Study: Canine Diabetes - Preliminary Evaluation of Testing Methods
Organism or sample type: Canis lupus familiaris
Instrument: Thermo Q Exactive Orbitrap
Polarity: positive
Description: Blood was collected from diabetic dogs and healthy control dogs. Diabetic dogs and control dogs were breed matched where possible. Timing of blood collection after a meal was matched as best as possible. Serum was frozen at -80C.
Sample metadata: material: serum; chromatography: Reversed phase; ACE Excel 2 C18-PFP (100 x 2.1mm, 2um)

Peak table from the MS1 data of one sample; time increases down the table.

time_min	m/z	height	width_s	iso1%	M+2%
0.81	113.0317	7.0e5	2	-	-
0.81	143.1065	5.0e5	56	-	-
0.81	187.0295	4.8e5	1	-	-
0.81	105.1039	4.5e5	2	-	-
0.81	136.5074	3.3e5	2	-	-
0.81	222.0962	3.3e5	2	-	-
0.81	160.0963	3.2e5	2	-	-
0.81	248.9464	3.2e5	2	-	-
0.81	161.0917	3.1e5	2	-	-
0.81	401.0459	2.3e5	2	-	-
0.81	218.1490	2.2e5	1	-	-
0.81	371.0129	2.2e5	1	-	-
0.81	321.0778	2.1e5	3	-	-
0.81	153.0908	1.9e5	7	-	-
0.81	177.1592	1.7e5	2	-	-
0.81	111.0440	4.7e5	10	-	-
0.81	106.0500	3.6e5	4	-	-
0.81	260.0578	3.6e5	1	-	-
0.81	119.5156	3.5e5	2	-	-
0.81	138.0239	2.9e5	2	-	-
0.81	261.0131	2.3e5	2	-	-
0.81	144.0238	2.1e5	1	-	-
0.81	258.9753	2.1e5	2	-	-
0.81	244.0782	2.0e5	2	-	-
0.82	140.0290	9.9e5	2	-	-
0.82	139.5308	5.5e5	7	-	-
0.82	99.0552	3.2e5	85	-	-
0.82	184.0634	2.9e5	2	-	-
0.82	91.0273	2.4e5	2	-	-
0.82	149.0340	3.9e5	3	-	-
0.82	160.9639	1.8e5	3	-	-
0.82	115.0868	1.0e6	2	-	-
0.82	177.0864	5.1e5	2	-	-
0.82	81.5205	4.4e5	2	-	-
0.83	146.0809	8.2e5	4	-	-
0.83	143.0410	6.2e5	2	-	-
0.83	111.0551	3.9e5	2	-	-
0.83	89.0345	2.9e5	103	-	-
0.83	81.0334	1.9e5	2	-	-
0.83	152.0467	1.8e5	1	-	-
0.83	231.0103	1.0e6	3	-	-
0.83	275.1340	7.6e5	2	-	-
0.83	191.1020	6.7e5	2	-	-
0.83	173.0416	6.2e5	3	-	-
0.83	243.1827	4.7e5	2	-	-
0.83	249.0273	3.8e5	2	-	-
0.83	156.0262	3.8e5	2	-	-
0.83	246.1804	3.3e5	1	-	-
0.83	139.1114	2.8e5	22	-	-
0.83	162.1119	2.4e5	2	-	-
0.83	180.0683	2.2e5	2	-	-
0.83	264.9994	2.0e5	2	-	-
0.83	266.1231	1.9e5	2	-	-
0.83	168.0861	1.9e5	2	-	-
0.83	226.0549	9.7e5	4	-	-
0.83	143.0700	3.4e5	24	-	-
0.83	140.5384	2.8e5	2	-	-
0.83	83.0491	2.6e5	5	-	-
0.83	118.1216	2.5e5	2	-	-
0.83	74.0712	2.0e5	1	-	-
0.83	142.0609	1.7e5	1	-	-
0.83	131.5331	8.8e5	3	-	-
0.83	204.0293	5.5e5	2	-	-
0.83	109.1010	2.8e5	19	-	-
0.83	91.0273	2.8e5	1	-	-
0.83	85.0647	2.3e5	6	-	-
0.84	124.5251	3.2e5	2	-	-
0.84	125.0595	2.9e5	20	-	-
0.84	156.0628	2.8e5	2	-	-
0.84	218.1129	2.2e5	2	-	-
0.84	123.0438	2.2e5	17	-	-
0.84	99.0802	1.8e5	5	-	-
0.84	127.0752	5.1e5	89	-	-
0.84	119.0694	4.7e5	3	-	-
0.84	262.1021	3.1e5	2	-	-
0.84	122.5277	2.7e5	4	-	-
0.84	74.0234	2.4e5	2	-	-
0.84	154.0262	2.2e5	2	-	-
0.84	200.0226	4.8e5	2	-	-
0.84	191.0180	4.2e5	3	-	-
0.84	152.0426	3.3e5	1	-	-
0.84	151.0391	2.5e5	4	-	-
0.84	247.1394	2.2e5	1	-	-
0.85	205.0813	9.4e5	2	-	-
0.85	133.0494	9.1e5	3	-	-
0.85	159.0617	5.9e5	2	-	-
0.85	160.0340	5.6e5	2	-	-
0.85	165.0755	4.4e5	4	-	-
0.85	130.5253	3.3e5	6	-	-
0.85	117.5358	2.7e5	3	-	-
0.85	245.1234	2.3e5	1	-	-
0.85	88.5206	2.0e5	6	-	-
0.85	137.0804	1.2e6	2	-	-
0.85	211.0429	8.7e5	2	-	-
0.85	192.5750	2.9e5	1	-	-
0.85	258.1189	2.6e5	1	-	-
0.85	188.1751	2.5e5	2	-	-
0.85	71.0726	2.0e5	2	-	-
0.85	384.1429	1.9e5	1	-	-
0.85	227.1133	1.9e5	1	-	-
0.85	112.0502	1.1e6	2	-	-
0.85	246.1438	1.1e6	2	-	-
0.85	257.0733	9.8e5	2	7	-
0.85	365.1043	4.5e5	2	-	-
0.85	215.9948	2.2e5	2	-	-
0.86	147.0649	1.3e6	6	-	-
0.86	188.1023	4.6e5	3	-	-
0.86	335.0928	3.3e5	2	-	-
0.86	198.0250	3.2e5	3	-	-
0.86	206.1126	2.8e5	2	-	-
0.86	143.5266	2.6e5	2	-	-
0.86	330.1386	2.6e5	2	-	-
0.86	132.1012	1.8e5	2	-	-
0.86	120.0906	1.7e5	1	-	-
0.86	147.0219	1.1e6	2	-	-
0.86	151.0472	5.7e5	2	-	-
0.86	103.0500	4.7e5	3	-	-
0.86	127.1115	2.9e5	15	-	-
0.86	161.0916	1.2e6	2	6	-
0.86	199.0626	6.0e5	2	-	-
0.86	172.9561	4.3e5	14	-	-
0.86	191.1384	3.3e5	1	-	-
0.87	81.5205	7.8e5	4	-	-
0.87	88.0756	5.6e5	12	-	-
0.87	125.0958	3.8e5	33	-	-
0.87	254.1491	3.3e5	1	-	-
0.87	249.1550	2.5e5	2	-	-
0.87	149.9400	2.7e5	17	-	-
0.88	106.0862	3.9e5	2	-	-
0.88	112.0615	3.0e5	2	-	-
0.88	286.1139	3.1e5	3	-	-
0.88	189.0865	2.3e5	2	-	-
0.88	300.0612	1.7e5	2	-	-
0.88	263.1451	1.7e5	1	-	-
0.88	138.0786	4.4e5	2	-	-
0.89	158.9610	9.4e5	21	-	-
0.89	183.0757	4.8e5	2	-	-
0.89	88.0392	3.7e5	7	-	-
0.89	205.1176	1.8e5	2	-	-
0.89	136.0425	1.2e6	2	-	-
0.89	154.0583	5.2e5	3	-	-
0.89	152.1408	3.9e5	3	-	-
0.89	104.0340	2.7e5	3	-	-
0.89	186.9558	2.5e5	15	-	-
0.89	133.0736	8.5e5	2	-	-
0.89	98.0574	6.1e5	3	-	-
0.89	175.1071	3.0e5	2	-	-
0.89	207.1445	1.9e5	2	-	-
0.90	153.1481	2.2e5	2	-	-
0.90	157.5363	2.4e5	3	-	-
0.90	131.0812	3.1e5	3	-	-
0.90	226.0814	2.3e5	3	-	-
0.90	106.9918	1.8e5	15	-	-
0.91	130.0860	7.3e5	3	-	-
0.91	207.1698	4.9e5	2	-	-
0.91	214.0507	3.6e5	3	-	-
0.91	81.5205	8.1e5	2	-	-
0.91	90.0912	2.1e5	2	-	-
0.91	245.1347	2.0e5	2	-	-
0.91	180.9894	1.7e5	14	-	-
0.91	70.0125	9.0e5	7	-	-
0.91	198.0180	4.6e5	2	-	-
0.91	245.1600	2.8e5	2	-	-
0.91	173.0915	6.8e5	3	-	-
0.91	152.5838	3.1e5	2	-	-
0.91	137.5261	2.5e5	3	-	-
0.91	191.1021	2.4e5	2	-	-
0.91	160.0711	2.1e5	2	-	-
0.91	212.0998	2.1e5	3	-	-
0.92	171.0508	1.3e6	2	-	-
0.92	142.0244	1.0e6	2	-	-
0.92	211.0431	7.1e5	3	-	-
0.92	206.0878	6.4e5	3	-	-
0.92	143.5262	4.8e5	3	-	-
0.92	152.0218	3.8e5	4	-	-
0.92	86.0712	3.4e5	2	-	-
0.92	136.5071	2.2e5	2	-	-
0.92	127.0863	1.9e5	2	-	-
0.92	143.0561	4.3e5	2	-	-
0.92	123.5940	4.2e5	2	-	-
0.92	139.0625	3.2e5	3	-	-
0.92	184.0598	3.1e5	2	-	-
0.92	231.1444	2.1e5	5	-	-
0.92	128.5208	4.6e5	3	-	-
0.93	200.9952	2.3e5	15	-	-
0.93	184.0939	8.3e5	3	-	-
0.93	146.0808	7.1e5	2	-	-
0.93	163.1094	5.8e5	2	-	-
0.93	323.2165	5.1e5	2	15	-
0.93	274.0912	2.6e5	3	-	-
0.93	186.0870	2.0e5	2	-	-
0.93	110.0085	1.8e5	14	-	-
0.93	237.1800	1.7e5	2	-	-
0.93	132.0033	2.0e5	14	-	-
0.93	108.5364	1.9e5	11	-	-
0.94	84.9596	8.5e5	24	-	-
0.94	167.0124	6.1e5	25	-	-
0.94	176.0913	1.7e5	3	-	-
0.95	166.0257	3.8e5	2	-	-
0.95	176.9714	2.3e5	14	-	-
